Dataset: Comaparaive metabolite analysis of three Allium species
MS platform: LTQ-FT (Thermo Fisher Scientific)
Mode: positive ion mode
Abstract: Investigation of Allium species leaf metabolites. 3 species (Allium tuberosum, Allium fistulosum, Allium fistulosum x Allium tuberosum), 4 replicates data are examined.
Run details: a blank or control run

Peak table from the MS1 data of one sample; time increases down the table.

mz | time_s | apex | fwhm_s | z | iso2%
215.849 | 1228 | 1.5e4 | 40 | - | -
308.002 | 1228 | 1.3e4 | 20 | - | -
386.009 | 1228 | 7.8e3 | 8 | - | -
359.748 | 1229 | 1.8e4 | 33 | - | -
419.190 | 1229 | 1.2e4 | 12 | - | -
266.232 | 1231 | 4.6e4 | 56 | - | -
241.074 | 1231 | 3.8e4 | 29 | - | -
558.584 | 1231 | 3.1e4 | 40 | - | -
224.185 | 1235 | 1.9e4 | 30 | - | -
388.011 | 1236 | 1.4e4 | 22 | - | -
142.097 | 1238 | 4.0e4 | 28 | - | -
269.808 | 1241 | 1.4e4 | 36 | - | -
378.029 | 1243 | 9.1e3 | 26 | - | -
613.932 | 1245 | 2.7e4 | 27 | - | -
610.261 | 1245 | 1.4e4 | 64 | - | -
702.212 | 1245 | 1.3e4 | 57 | - | -
195.087 | 1247 | 2.5e4 | 29 | - | -
818.411 | 1247 | 1.5e4 | 17 | - | -
539.611 | 1247 | 1.4e4 | 18 | - | -
249.206 | 1248 | 2.9e4 | 35 | - | -
208.082 | 1248 | 1.5e4 | 20 | - | -
629.192 | 1250 | 2.3e4 | 85 | - | -
613.164 | 1250 | 1.0e4 | 15 | - | -
302.020 | 1252 | 4.0e4 | 36 | - | -
308.002 | 1252 | 1.2e4 | 36 | - | -
267.236 | 1252 | 1.2e4 | 16 | - | -
386.008 | 1252 | 1.1e4 | 27 | - | -
378.042 | 1252 | 7.4e3 | 18 | - | -
810.242 | 1252 | 7.2e3 | 16 | - | -
382.029 | 1256 | 1.4e4 | 59 | - | -
818.913 | 1258 | 1.5e4 | 22 | - | -
582.206 | 1258 | 1.2e4 | 48 | - | -
427.029 | 1258 | 1.0e4 | 29 | - | -
142.097 | 1260 | 4.7e4 | 22 | - | -
613.598 | 1261 | 3.2e4 | 52 | - | -
224.186 | 1261 | 2.0e4 | 20 | - | -
470.356 | 1265 | 2.3e4 | 25 | - | -
539.145 | 1265 | 1.2e4 | 31 | - | -
429.038 | 1265 | 1.0e4 | 23 | - | -
419.441 | 1268 | 1.4e4 | 20 | - | -
